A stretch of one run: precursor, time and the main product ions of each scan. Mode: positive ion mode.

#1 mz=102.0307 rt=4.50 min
#m/z (Th)	INTENSITY
78.8799	12.5
79.0159	71.1
79.0709	2.9
84.9585	9.7
88.0210	100.0
89.0194	12.3
91.0268	10.1
91.1221	4.5
97.0293	31.5
100.0312	7.8
102.0297	3.8

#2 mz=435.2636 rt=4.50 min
#m/z (Th)	INTENSITY
109.0979	8.8
112.0782	9.3
113.0961	9.9
123.1170	10.2
125.1014	9.7
126.8908	9.1
133.0851	12.1
166.1065	13.2
166.9952	9.7
171.0159	9.9
183.0255	9.5
191.1400	9.0
193.0875	9.0
208.1380	8.6
209.0464	8.8
221.1026	8.8
227.1270	10.8
231.0763	8.8
233.1138	11.3
246.0386	11.7
251.1787	9.0
258.1692	10.2
287.1517	9.5
310.1499	10.6
329.1274	9.7
351.7561	9.0
377.2330	9.5
391.2339	10.4
395.1053	8.6
395.6989	9.7
415.2285	23.6
416.2814	11.2
433.2125	10.2
433.2496	20.1
433.2996	16.1
435.2680	100.0

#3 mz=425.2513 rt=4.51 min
#m/z (Th)	INTENSITY
148.1101	17.1
164.0863	18.4
167.0363	18.4
167.1007	22.0
188.1034	25.6
189.0189	20.0
200.0525	62.3
204.1035	18.7
205.0457	17.1
209.1125	20.0
211.0771	23.9
222.0506	18.0
226.2166	48.5
227.2299	24.6
243.9452	17.7
249.1452	17.4
263.0765	19.0
265.0709	18.7
269.1465	19.7
283.1620	22.9
290.0150	17.1
291.1006	17.4
299.0869	24.3
311.1216	18.4
353.1610	20.7
367.2552	100.0
368.2708	17.7
368.2765	33.4
373.2505	20.3
380.0873	18.4
383.1276	17.1
387.6833	20.7
389.2760	24.9
397.2167	19.0
408.2278	17.4
423.2264	61.0

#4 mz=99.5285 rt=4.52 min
#m/z (Th)	INTENSITY
79.0159	62.1
81.0027	22.4
88.0011	37.9
89.0028	100.0
91.0270	41.4
97.9933	34.5

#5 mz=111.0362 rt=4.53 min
#m/z (Th)	INTENSITY
79.0566	26.0
79.0991	35.9
79.9956	45.1
86.9995	35.2
88.0208	100.0
89.0216	38.7
91.0061	40.1
97.0080	23.9
97.0322	38.0
98.9650	26.0
100.0123	76.8
106.0325	43.0
109.0167	29.6

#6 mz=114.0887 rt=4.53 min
#m/z (Th)	INTENSITY
113.9612	6.2
114.0249	7.2
114.0910	100.0
114.1185	6.8

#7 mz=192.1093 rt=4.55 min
#m/z (Th)	INTENSITY
92.9819	79.1
93.0702	64.2
114.0292	89.5
122.8696	35.8
128.0637	77.6
129.0729	76.1
131.9989	31.3
149.9321	71.6
149.9638	74.6
160.1079	34.3
163.1086	100.0
165.1075	88.0
173.0571	50.7
173.0964	80.6
174.0534	70.1
174.1138	97.0
175.0316	74.6
175.1132	46.3
175.1501	71.6
177.1046	89.5
179.1313	64.2
180.0595	19.4
183.1169	35.8
190.0791	97.0

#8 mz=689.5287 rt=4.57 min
#m/z (Th)	INTENSITY
106.0387	2.6
132.1056	2.4
132.9588	2.8
185.0233	2.8
197.0708	2.3
206.1529	2.6
211.1319	3.0
226.2155	84.4
227.0549	2.3
227.2181	8.7
227.2559	2.3
229.1741	3.0
241.9752	2.5
267.0706	2.9
309.0677	2.5
309.1517	2.6
310.1393	2.4
327.1589	2.6
339.2195	2.3
345.2743	100.0
346.2773	23.9
347.2807	2.9
367.2543	6.4
389.2504	3.4
431.2388	2.3
438.1685	2.7
455.1652	2.4
520.8210	2.6
594.1639	2.3
653.8816	2.5
669.2488	2.5
671.3511	2.5
674.2678	2.7
677.9732	2.6
687.2340	2.6
687.3644	2.7

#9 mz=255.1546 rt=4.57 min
#m/z (Th)	INTENSITY
95.0798	12.5
105.0369	17.1
107.0783	6.7
109.1000	21.6
121.1049	13.3
123.1125	5.6
135.0828	14.7
137.0961	12.5
139.0676	13.1
149.0926	14.9
149.1339	10.7
151.1488	13.6
157.0130	13.3
161.0361	16.3
164.0811	13.9
167.1524	12.8
171.0991	10.1
171.1382	8.8
174.9053	9.9
175.1555	10.9
177.0518	17.6
177.1259	9.9
179.0888	16.3
191.1344	10.4
195.1372	100.0
196.1392	16.3
201.0695	13.9
209.0952	13.9
212.9578	2.7
232.0514	15.5
234.1206	14.9
236.1012	13.6
244.0944	16.3
245.0281	9.3
245.0748	9.3
245.1415	17.1

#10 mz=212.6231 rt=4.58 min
#m/z (Th)	INTENSITY
83.0813	16.6
95.0823	11.7
116.0658	11.1
125.9849	30.6
131.9738	11.9
133.0988	10.9
147.0969	11.9
148.0955	14.0
156.1003	14.2
161.1093	17.4
165.0999	10.1
170.1243	14.2
171.9932	13.2
173.1227	14.8
174.0063	11.9
174.1061	18.1
175.1080	14.2
177.0942	13.5
179.1190	20.2
183.1574	16.3
192.1117	45.8
193.1400	16.8
197.8315	12.7
200.9171	15.5
201.0723	15.0
201.1204	100.0
201.2502	15.3
202.1185	13.7
203.0130	12.2
203.0981	29.0
203.8504	11.7
205.1938	16.1
209.1010	15.5
210.1214	52.1

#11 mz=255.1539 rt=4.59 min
#m/z (Th)	INTENSITY
91.0594	26.9
97.0971	28.4
97.9934	24.5
105.9220	8.2
111.1153	26.0
131.1065	29.8
135.1133	25.5
140.0764	27.4
145.0955	14.9
149.0636	20.2
149.1340	20.7
151.1215	23.6
151.1484	21.2
152.9128	6.2
159.1099	29.8
167.1435	47.6
169.9297	18.3
177.1234	18.3
179.1209	16.3
185.1128	22.6
195.0950	13.9
195.1402	100.0
196.1405	40.9
227.0641	21.2
232.0394	18.3
234.7424	8.7
235.1024	35.1
236.2023	16.3
237.2924	4.8
237.9643	13.0
238.1578	22.6
239.2894	8.2
255.1570	54.3

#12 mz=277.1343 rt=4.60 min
#m/z (Th)	INTENSITY
109.8559	86.1
159.0396	84.6
197.1241	95.4
203.1039	33.8
214.2086	81.5
217.1578	86.1
225.1010	87.7
242.1023	66.1
253.0021	35.4
257.1470	24.6
261.1261	95.4
261.1486	67.7
265.0710	100.0

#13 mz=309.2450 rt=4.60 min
#m/z (Th)	INTENSITY
95.0837	54.9
107.0825	46.1
109.1020	41.7
135.0832	59.3
151.1068	58.2
157.0704	71.4
171.0732	48.3
175.1161	49.4
176.1447	49.4
181.1162	46.1
184.8881	48.3
184.9829	59.3
193.1125	51.7
194.1233	60.4
200.1422	53.8
223.1880	57.1
231.0461	65.9
232.9711	59.3
233.1473	60.4
240.1183	49.4
247.1607	46.1
247.2107	41.7
263.9575	67.0
268.1712	74.7
268.2723	59.3
277.0897	46.1
278.1242	71.4
287.1581	49.4
293.1757	49.4
293.2075	100.0
296.1993	42.8
297.1317	53.8
299.1217	63.7
301.1004	56.0
301.1557	70.3
307.1395	61.5

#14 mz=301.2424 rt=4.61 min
#m/z (Th)	INTENSITY
83.0415	5.5
97.1011	8.7
111.0399	10.3
117.0652	6.6
119.0764	5.2
137.0603	8.6
147.0647	8.1
170.9953	9.6
202.1380	5.9
207.0371	8.1
207.1746	5.8
209.1041	5.9
226.2161	100.0
227.2215	13.5
230.9797	5.4
231.0766	8.1
236.0801	5.9
237.1854	6.3
243.2187	6.6
249.0732	8.2
251.0655	6.6
265.1781	7.7
267.1556	7.0
269.0620	6.5
270.1567	7.5
274.1129	5.4
279.1644	5.9
281.1364	6.3
282.1685	6.6
283.1824	5.2
284.2258	24.0
285.1960	7.0
285.2184	10.0
285.2627	6.5
289.1313	5.7
299.1870	5.5

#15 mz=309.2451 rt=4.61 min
#m/z (Th)	INTENSITY
105.0656	74.4
116.0338	54.9
121.0960	56.1
137.0940	54.9
147.1116	52.5
151.1216	68.3
152.0773	79.3
161.1314	72.0
165.1001	48.8
168.1135	54.9
183.1038	45.1
193.0407	74.4
193.1348	46.4
195.1063	76.8
208.1641	57.3
209.1210	79.3
219.1393	47.6
221.1798	61.0
226.2193	78.1
235.2186	75.6
237.1455	57.3
239.1080	100.0
243.1255	65.9
246.0233	79.3
249.1392	65.9
261.1103	63.4
265.2073	56.1
266.0896	54.9
267.1621	48.8
270.1371	62.2
275.2184	80.5
278.0614	76.8
282.1017	53.7
289.1584	51.2
292.1851	58.6
299.1733	80.5

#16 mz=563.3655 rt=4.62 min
#m/z (Th)	INTENSITY
133.1128	100.0
188.0981	60.2
200.1339	72.2
217.1492	65.1
240.2296	63.8
249.1612	73.5
251.1601	62.6
262.2209	60.2
264.0580	81.9
265.1132	81.9
287.0977	72.2
287.2693	68.7
293.1657	62.6
303.1660	62.6
307.2758	68.7
321.1253	65.1
341.1398	84.3
343.2900	63.8
345.1991	61.4
363.7760	68.7
365.2275	68.7
365.2826	62.6
366.2764	72.2
371.1583	62.6
372.2672	66.3
385.1135	65.1
399.2484	63.8
408.7110	81.9
421.2057	72.2
452.5201	75.9
500.8059	81.9
525.2941	68.7
531.8026	63.8
539.3239	65.1
556.8802	67.5
561.3750	65.1

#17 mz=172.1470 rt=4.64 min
#m/z (Th)	INTENSITY
100.0711	6.1
104.0683	6.8
114.0936	7.5
115.0944	6.8
122.0861	5.9
123.0353	7.1
125.0880	2.1
126.1320	6.0
127.9738	2.5
128.1060	31.5
129.1105	5.7
132.0105	6.9
136.0263	5.9
140.1023	6.2
142.1216	15.7
143.1167	6.7
150.0115	12.4
154.1195	10.8
156.1358	4.7
157.1428	6.0
168.1391	4.4
170.1531	6.8
172.1503	100.0

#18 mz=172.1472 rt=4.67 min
#m/z (Th)	INTENSITY
90.9778	31.9
99.0761	19.4
100.0751	31.3
102.9950	27.5
104.0683	42.5
109.1017	44.4
114.0914	100.0
116.0874	40.0
122.0857	32.5
126.0918	19.4
128.1061	72.5
129.0997	41.3
132.0034	75.6
140.1048	10.6
141.0652	44.4
142.1191	28.7
143.1221	41.3
144.1000	12.5
148.0230	38.8
148.9834	34.4
150.0109	33.1
150.0323	26.2
151.0653	43.7
153.0212	40.0
154.1201	56.9
156.1377	58.7
156.1589	27.5
168.1340	26.9
170.1452	31.9

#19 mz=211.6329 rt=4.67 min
#m/z (Th)	INTENSITY
82.0289	11.8
84.9586	19.4
108.0879	8.9
123.1458	10.0
125.9883	19.4
127.0838	18.4
128.1089	15.5
128.9980	11.8
129.0975	19.7
132.0677	13.6
150.0640	8.7
156.0942	15.2
172.1161	17.1
179.0591	18.9
191.1223	32.3
192.1138	16.8
193.1409	16.3
195.1257	12.6
200.1310	100.0
200.1789	17.6
201.1461	16.0
202.1209	14.2
209.1349	79.2
210.1241	5.2

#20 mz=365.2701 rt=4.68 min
#m/z (Th)	INTENSITY
95.0838	8.6
97.0678	10.8
116.0682	7.9
126.0507	48.9
127.0604	9.4
136.0776	9.0
165.0824	7.9
169.0672	8.7
173.0890	9.7
176.1450	8.4
197.1579	9.8
201.0841	8.6
208.0867	8.2
231.1403	9.0
240.2306	64.5
241.2383	15.3
250.2779	8.1
253.1038	7.9
262.2132	50.3
263.2152	20.8
264.2199	8.2
265.2238	9.4
283.1324	7.9
307.2715	100.0
307.3149	9.5
308.2735	31.1
319.1425	23.7
322.2107	10.2
323.1831	8.7
342.0192	9.7
342.8184	8.9
348.1676	8.6
359.1353	8.9
362.7698	8.7
363.1708	20.2
363.2538	8.2

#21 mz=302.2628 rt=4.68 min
#m/z (Th)	INTENSITY
107.0868	6.3
119.0787	7.6
127.0391	5.9
135.1251	7.0
137.0755	6.1
155.1163	6.6
164.1580	6.2
165.1617	6.9
183.1740	14.7
196.8814	5.6
200.2026	7.2
202.1099	5.5
207.0860	7.0
215.0500	5.9
224.2243	7.6
225.7707	6.6
226.2146	20.1
227.0525	6.1
227.2235	13.2
234.2582	6.9
236.2379	19.0
238.1889	6.9
242.1151	6.2
247.2253	6.7
248.1853	8.1
248.2355	6.0
254.2483	5.9
264.2324	16.1
265.2400	6.2
266.0477	5.9
266.2477	100.0
267.2547	11.8
283.1760	7.6
284.2580	21.1
285.2661	9.3
291.1758	5.7

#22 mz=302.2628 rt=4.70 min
#m/z (Th)	INTENSITY
94.0638	11.3
95.0838	13.7
97.1011	11.5
101.0231	11.1
123.1193	14.3
124.1439	10.7
125.1305	12.8
126.0963	9.8
140.0978	13.7
171.1384	10.5
175.0662	9.4
182.1881	12.6
183.1740	11.7
184.1811	12.6
194.1873	8.8
200.1959	15.6
208.0923	12.6
226.2160	60.3
227.1663	11.3
227.2184	23.1
231.0524	11.5
236.2353	35.9
237.2406	10.7
241.2270	13.9
247.2141	10.9
248.2405	27.6
264.2337	9.4
266.2466	100.0
267.2542	22.9
269.1926	9.8
283.2796	9.2
284.2585	24.8
285.2590	10.0
286.2586	12.4
288.8472	11.1
300.7244	16.5

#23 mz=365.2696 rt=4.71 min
#m/z (Th)	INTENSITY
95.0857	12.9
105.0717	13.2
107.0847	11.7
121.0412	17.3
126.0528	56.3
127.0569	12.9
167.0263	13.9
183.0284	12.4
199.0739	14.6
199.1329	11.2
211.0513	12.7
217.1961	12.4
227.0673	12.4
240.2309	62.0
241.2301	12.9
262.2142	41.9
263.1920	14.6
263.2188	12.4
267.1165	14.6
270.0848	15.4
277.0800	15.1
294.0456	14.9
299.0769	11.5
304.1891	11.7
307.2732	100.0
308.0998	12.4
308.1347	17.1
308.2708	18.5
322.2033	14.1
326.1127	13.2
327.2098	11.2
328.1393	10.7
346.6983	16.1
356.1824	11.0
358.1571	13.7
363.2697	11.0

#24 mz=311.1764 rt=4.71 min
#m/z (Th)	INTENSITY
105.0738	64.9
108.0611	46.7
129.0704	46.7
143.0674	46.7
143.1103	59.8
159.1125	66.2
161.1222	66.2
173.1282	75.3
209.1560	76.6
210.1098	72.7
231.1159	67.6
242.0840	71.4
248.1287	87.0
249.0795	63.6
252.2273	45.4
254.8068	68.8
269.1404	32.5
275.1222	71.4
276.0936	41.6
276.2010	57.1
277.2125	55.9
278.2639	61.1
280.1895	70.1
288.1102	61.1
292.1511	64.9
293.0567	79.2
293.1351	80.5
293.1725	46.7
293.2134	74.1
294.2060	50.6
302.2103	76.6
307.3526	45.4
309.2082	45.4
309.2529	100.0

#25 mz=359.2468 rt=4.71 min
#m/z (Th)	INTENSITY
115.0865	100.0
116.0710	32.5
116.0864	29.3
133.0986	49.3
142.0504	16.2
142.1690	14.2
153.0927	14.2
164.0584	21.9
188.0900	14.2
226.2162	60.1
227.2190	38.2
228.2294	15.1
238.2102	14.5
241.2365	14.2
251.0955	14.2
268.1422	17.1
271.2472	15.7
285.2258	14.2
287.2767	48.4
288.2706	16.0
297.2599	15.4
298.2485	15.7
302.2138	15.1
303.1972	14.2
311.1852	15.1
313.1050	17.7
315.2562	21.1
317.1929	19.4
323.2044	14.2
331.1276	27.3
340.1848	16.2
341.1950	17.1
341.2427	17.4
348.0931	14.8
357.1845	16.8
359.2507	35.9

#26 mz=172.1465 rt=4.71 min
#m/z (Th)	INTENSITY
99.0682	33.0
104.0034	6.8
105.0330	29.5
108.0883	35.8
115.9588	18.8
125.1371	31.2
126.0919	29.0
129.0976	36.9
130.0105	30.7
132.0007	58.5
139.0467	39.2
150.0130	57.4
152.9523	26.7
155.1037	27.3
156.1316	34.7
163.0632	20.5
168.1367	29.5
170.1609	33.5
172.1492	100.0

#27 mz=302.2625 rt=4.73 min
#m/z (Th)	INTENSITY
97.0972	12.5
109.0669	10.6
112.0826	13.2
119.0786	14.5
123.1150	11.3
130.9996	13.6
139.1172	14.7
151.1193	10.9
162.1446	12.1
165.0900	11.9
167.0367	14.5
183.1686	21.7
218.0947	17.9
226.2157	32.8
226.2554	11.5
227.2097	21.5
235.2156	9.8
236.2325	31.7
237.2438	9.6
248.2383	20.4
249.2230	11.7
260.1016	9.4
262.0052	11.5
266.2484	100.0
267.2519	21.9
270.1831	11.5
276.1235	11.9
277.1166	13.2
279.1945	11.1
282.1587	11.1
283.1290	13.4
284.2536	44.5
285.2628	23.2
286.8214	12.8
290.1409	12.1
292.1513	9.8

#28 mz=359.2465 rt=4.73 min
#m/z (Th)	INTENSITY
85.1036	18.2
105.1187	18.8
115.0865	100.0
116.0875	21.2
125.0894	17.8
133.0945	17.1
145.0981	24.0
148.0983	16.4
149.0954	20.5
169.0827	25.0
169.1163	16.8
171.1438	16.4
197.1495	17.1
201.0389	18.8
201.0784	17.5
209.1129	20.2
212.1951	17.8
213.2459	19.2
226.2166	62.7
226.2524	19.2
240.2358	17.8
243.1257	16.4
260.0887	23.6
263.0888	20.2
287.2665	35.3
287.9483	19.9
293.1625	21.6
297.1974	16.4
297.2532	23.3
314.2367	16.8
315.2557	21.6
317.2037	18.5
324.7162	17.8
341.1511	17.8
357.1749	21.2
357.2276	17.5

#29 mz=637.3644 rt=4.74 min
#m/z (Th)	INTENSITY
111.0441	42.9
131.0862	37.4
155.1088	77.6
156.0720	43.5
174.1458	37.4
215.1217	49.7
217.1435	38.1
251.1161	35.4
252.1358	42.2
259.1598	39.4
287.0675	42.2
295.0842	40.1
319.1562	48.3
324.9207	43.5
326.1668	36.0
336.1956	35.4
365.2845	93.2
403.2136	46.9
418.2336	38.1
433.2176	40.8
435.2209	37.4
438.2111	38.1
447.2648	36.0
451.0526	44.2
481.7241	49.0
482.0648	42.2
575.4291	51.7
598.1158	48.3
598.8315	38.1
600.8593	42.2
603.3793	42.2
612.4032	40.1
614.6068	40.1
617.1949	40.1
634.3759	100.0
635.3690	46.3

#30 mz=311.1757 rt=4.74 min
#m/z (Th)	INTENSITY
117.0717	46.3
117.0868	26.0
135.1158	40.6
139.0679	46.3
139.1102	50.4
149.0298	31.7
159.1177	49.6
165.1156	30.1
177.0469	34.1
187.0652	24.4
198.9645	38.2
200.1482	30.1
219.1394	34.9
226.2105	39.8
227.0584	36.6
229.1927	27.6
229.2138	33.3
230.9860	40.6
243.0512	21.9
245.1283	53.7
250.0670	34.1
253.1407	49.6
270.2420	36.6
270.3172	31.7
271.1556	100.0
271.1851	17.1
273.1946	42.3
277.1895	45.5
292.1343	39.8
293.2034	39.0
295.2278	30.9
299.0840	45.5
301.1044	48.8
305.1447	42.3
309.1279	44.7
309.2521	68.3

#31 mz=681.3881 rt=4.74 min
#m/z (Th)	INTENSITY
89.0575	57.0
123.0818	69.9
137.0545	58.0
161.0617	53.8
167.1035	53.8
172.0980	66.7
176.0710	71.0
221.0734	55.9
248.0630	54.8
254.9849	71.0
268.1391	55.9
282.1888	58.0
297.0704	58.0
309.2466	100.0
337.1012	58.0
343.2976	55.9
353.1541	61.3
354.1685	54.8
357.1448	73.1
365.2754	64.5
368.1432	60.2
384.2042	54.8
387.2140	54.8
444.2772	75.3
464.7228	54.8
512.2623	58.0
513.0753	59.1
537.2879	55.9
555.1301	62.4
563.3713	67.8
566.9293	61.3
645.3510	68.8
658.7166	91.4
677.3322	66.7
678.3855	79.6
678.8248	80.7

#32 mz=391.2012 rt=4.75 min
#m/z (Th)	INTENSITY
117.0502	72.2
120.9822	66.6
139.0445	72.2
149.1343	79.2
150.0301	77.8
153.0928	66.6
163.0811	76.4
190.1127	75.0
203.0986	80.5
207.0946	79.2
217.0790	84.7
226.2190	84.7
233.1235	100.0
275.1536	86.1
277.0935	75.0
277.1498	80.5
277.1896	98.6
285.1252	81.9
291.0808	79.2
303.1836	66.6
324.2443	66.6
326.7674	72.2
332.2588	69.4
337.0501	69.4
342.6895	77.8
345.1588	73.6
360.0319	80.5
365.1830	81.9
367.0482	72.2
371.1433	79.2
372.2638	69.4
373.1974	75.0
381.2064	68.0
382.2057	66.6
382.8168	79.2
389.2443	72.2

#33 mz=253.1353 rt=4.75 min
#m/z (Th)	INTENSITY
97.0973	72.5
98.0586	67.8
109.0254	57.5
109.1043	66.7
121.1531	43.7
125.9803	66.7
133.0624	18.4
152.1462	42.5
165.1642	31.0
167.0419	78.2
173.1283	100.0
179.1026	66.7
183.0555	79.4
183.1552	55.2
188.0601	64.4
190.0468	63.2
194.1847	80.5
195.1371	50.6
200.1285	71.3
211.1267	26.4
216.0101	43.7
217.1582	17.2
221.0439	66.7
223.0903	79.4
227.0825	58.6
232.1612	34.5
234.1121	46.0
235.1334	46.0
235.9611	48.3
236.1752	67.8
237.0600	52.9
237.9095	29.9
239.1329	49.4

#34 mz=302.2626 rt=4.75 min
#m/z (Th)	INTENSITY
95.0839	37.7
102.0480	26.1
120.0667	43.8
150.0593	52.3
157.0882	32.3
158.0675	32.3
183.1713	32.3
189.1096	33.8
197.1133	40.8
202.0929	35.4
211.0746	54.6
215.9282	30.0
218.0360	37.7
226.2150	46.9
227.2214	55.4
228.2266	25.4
231.1706	43.8
236.2308	44.6
238.1644	33.1
243.1320	43.1
245.0755	40.0
247.1111	48.5
247.1455	34.6
247.2269	40.0
248.2262	35.4
249.2272	39.2
256.2100	34.6
256.9560	35.4
265.2562	32.3
266.2472	100.0
267.2502	73.8
283.2732	54.6
284.1179	45.4
284.2574	33.1
285.1958	30.0
289.1046	48.5

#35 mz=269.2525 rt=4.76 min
#m/z (Th)	INTENSITY
85.0633	12.7
95.0839	12.3
138.0887	9.1
160.1185	8.5
167.0033	9.8
167.0933	10.6
171.1074	8.7
175.0690	10.0
189.0905	9.2
191.0744	11.6
193.0022	9.6
205.1288	9.2
206.9285	7.5
207.1061	8.1
208.9058	6.7
211.1643	9.8
214.0809	9.4
222.1045	8.9
223.1260	8.5
225.1082	6.4
225.2486	7.9
229.2059	11.6
240.2325	31.0
242.8044	5.0
247.7216	7.9
251.1730	11.8
251.2013	10.8
252.2371	12.7
254.2450	13.1
258.1218	6.4
262.1793	7.1
269.2562	100.0

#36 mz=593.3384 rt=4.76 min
#m/z (Th)	INTENSITY
101.0612	93.3
144.0835	87.9
168.1059	93.3
191.1376	83.8
228.1364	71.6
246.1016	98.6
256.0890	78.4
271.2769	73.0
283.0153	78.4
293.1457	71.6
301.0976	81.1
309.2472	100.0
319.1493	70.3
363.1920	90.5
365.2735	71.6
387.2376	78.4
398.9370	73.0
423.2428	94.6
433.2011	73.0
468.1832	86.5
475.2549	97.3
480.0876	70.3
485.9532	71.6
491.2058	71.6
513.0980	75.7
519.3246	77.0
523.3417	90.5
539.2459	83.8
539.2783	75.7
559.3822	71.6
562.4035	75.7
575.3100	85.1
575.3577	70.3
586.3082	78.4
591.2352	87.9
591.3680	78.4

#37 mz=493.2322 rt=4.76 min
#m/z (Th)	INTENSITY
131.0840	78.8
147.0611	46.5
153.1051	62.6
167.1062	53.5
172.1033	50.5
211.1325	45.5
237.0753	49.5
241.1592	59.6
249.1075	84.8
250.1048	50.5
251.0973	45.5
253.1324	70.7
263.2342	64.6
267.1851	59.6
291.1589	55.6
295.1834	47.5
305.1417	100.0
309.2575	54.5
312.1271	49.5
314.2157	54.5
315.2219	49.5
327.6747	62.6
345.1809	50.5
346.9915	47.5
354.3072	48.5
404.9140	57.6
425.2514	47.5
431.2824	56.6
432.1496	55.6
435.2208	66.7
447.2271	48.5
472.2227	47.5
475.1638	51.5
490.3064	63.6
491.2967	55.6
491.3792	50.5

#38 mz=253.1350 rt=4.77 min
#m/z (Th)	INTENSITY
82.0253	60.7
82.9454	58.3
105.0350	48.8
115.0348	46.4
133.1036	78.6
138.1025	59.5
161.0262	51.2
171.0239	17.9
177.0891	47.6
179.0544	42.9
184.9830	75.0
185.1157	17.9
185.9208	40.5
194.8090	50.0
195.0980	57.2
195.1397	61.9
202.1125	60.7
208.0837	100.0
209.1185	76.2
210.9501	45.2
211.0079	64.3
211.0600	48.8
212.1427	66.7
215.0660	60.7
217.1169	46.4
219.2188	58.3
221.0526	29.8
222.0954	69.1
229.9982	65.5
234.0784	72.7
234.9927	16.7
235.2460	63.1
237.1823	61.9
241.0508	51.2
245.0690	59.5
247.0639	59.5

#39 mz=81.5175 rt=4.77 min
#m/z (Th)	INTENSITY
79.0182	100.0
79.0993	9.5

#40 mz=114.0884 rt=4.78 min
#m/z (Th)	INTENSITY
94.0425	10.9
97.1011	12.8
102.0117	17.4
103.0072	12.8
114.0899	100.0

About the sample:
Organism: Homo sapiens
MS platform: maXis
Material: hand skin swab
Extract: ethanol-water (1:1)
Method: maXis Impact, ESI positive
Time: 4 months after first collection (Time2)
Data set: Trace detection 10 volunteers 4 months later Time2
